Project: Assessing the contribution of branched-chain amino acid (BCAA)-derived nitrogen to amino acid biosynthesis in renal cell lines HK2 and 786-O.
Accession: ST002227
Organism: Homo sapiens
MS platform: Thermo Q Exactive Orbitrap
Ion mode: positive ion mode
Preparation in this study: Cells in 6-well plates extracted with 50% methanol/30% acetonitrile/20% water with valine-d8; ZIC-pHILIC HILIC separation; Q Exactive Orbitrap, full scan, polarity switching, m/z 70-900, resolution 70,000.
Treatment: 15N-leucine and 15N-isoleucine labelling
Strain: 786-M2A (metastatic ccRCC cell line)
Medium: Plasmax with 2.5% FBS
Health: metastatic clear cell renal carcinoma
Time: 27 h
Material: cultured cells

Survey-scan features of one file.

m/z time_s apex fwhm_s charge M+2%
212.105 255 1.3e5 9 - -
144.065 255 1.2e5 10 - -
88.075 256 7.7e5 19 - -
118.081 256 6.8e5 13 - -
116.070 256 5.0e5 18 - -
102.091 256 3.4e5 5 - -
148.060 256 2.6e5 20 - -
496.419 256 1.7e5 78 - -
129.138 256 1.4e5 5 - -
94.065 256 1.3e5 8 - -
283.026 256 1.1e5 32 - -
118.082 257 5.2e5 5 - -
310.234 257 3.4e5 135 - -
131.047 257 2.6e5 17 - -
85.028 257 2.3e5 11 - -
133.084 257 1.4e5 14 - -
209.091 257 1.3e5 13 - -
145.049 258 5.7e5 16 - -
205.120 258 5.5e5 16 - -
204.204 258 3.1e5 6 - -
85.027 258 2.5e5 19 - -
204.040 258 2.1e5 16 - -
108.080 258 1.7e5 51 - -
117.067 258 1.5e5 9 - -
109.065 258 1.0e5 49 - -
584.471 258 9.9e4 55 - -
204.130 260 7.8e5 18 - -
144.101 260 3.3e5 29 - -
204.142 260 2.3e5 15 - -
556.440 260 1.8e5 8 - -
207.130 260 1.3e5 18 - -
167.106 260 9.7e4 60 - -
100.112 261 1.0e6 6 - -
102.091 261 3.9e5 6 - -
164.076 261 2.2e5 14 - -
309.203 261 2.0e5 6 - -
168.945 261 1.8e5 5 - -
202.180 261 1.5e5 55 - -
215.163 261 1.1e5 18 - -
106.050 261 1.1e5 18 - -
218.110 261 9.9e4 11 - -
164.136 262 1.8e5 10 - -
538.161 262 1.2e5 101 - -
215.023 262 1.2e5 17 - -
432.067 262 9.4e4 10 - -
118.095 263 4.1e5 19 - -
328.331 263 1.7e5 10 - -
123.040 263 1.1e5 19 - -
220.177 263 9.7e4 15 - -
118.071 265 6.9e5 6 - -
127.072 265 6.9e5 17 - -
118.078 265 3.8e5 14 - -
204.151 265 3.2e5 13 - -
408.367 265 2.0e5 146 - -
413.264 265 1.3e5 10 - -
137.079 265 1.3e5 23 - -
235.164 266 3.4e5 9 - -
140.068 266 3.1e5 14 - -
97.991 266 1.8e5 199 - -
556.440 266 1.5e5 5 - -
134.105 266 1.0e5 14 - -
166.097 267 2.7e5 151 - -
176.139 267 2.2e5 9 - -
483.407 267 1.3e5 48 - -
89.071 269 1.8e5 105 - -
228.268 269 1.4e5 9 - -
88.050 269 1.2e5 5 - -
119.083 270 1.0e6 17 - -
98.984 270 7.0e5 13 - -
118.122 270 5.7e5 15 - -
118.103 270 2.2e5 10 - -
237.195 270 1.3e5 78 - -
458.101 271 1.8e5 17 - -
118.067 271 1.5e5 10 - -
109.101 271 1.5e5 15 - -
118.108 271 1.1e5 13 - -
176.065 271 1.1e5 14 - -
344.227 271 1.1e5 17 - -
136.075 272 9.3e5 46 - -
118.076 272 3.7e5 17 - -
291.069 272 2.9e5 17 - -
120.092 272 2.8e5 18 - -
370.232 272 2.2e5 14 - -
419.313 272 2.2e5 42 - -
460.099 272 1.9e5 12 - -
212.105 272 1.7e5 18 - -
257.073 272 9.0e4 11 - -
215.163 272 8.9e4 10 - -
118.190 272 8.6e4 15 - -
123.055 274 8.2e5 27 - -
118.074 274 6.4e5 8 - -
371.229 274 3.1e5 13 1 -
137.045 274 1.9e5 11 - -
133.114 274 1.8e5 12 - -
418.315 274 1.0e5 18 - -
344.185 274 9.5e4 8 - -
88.075 275 6.3e5 5 - -
133.093 275 2.6e5 19 - -
217.055 275 2.5e5 37 - -
229.154 275 1.3e5 27 - -
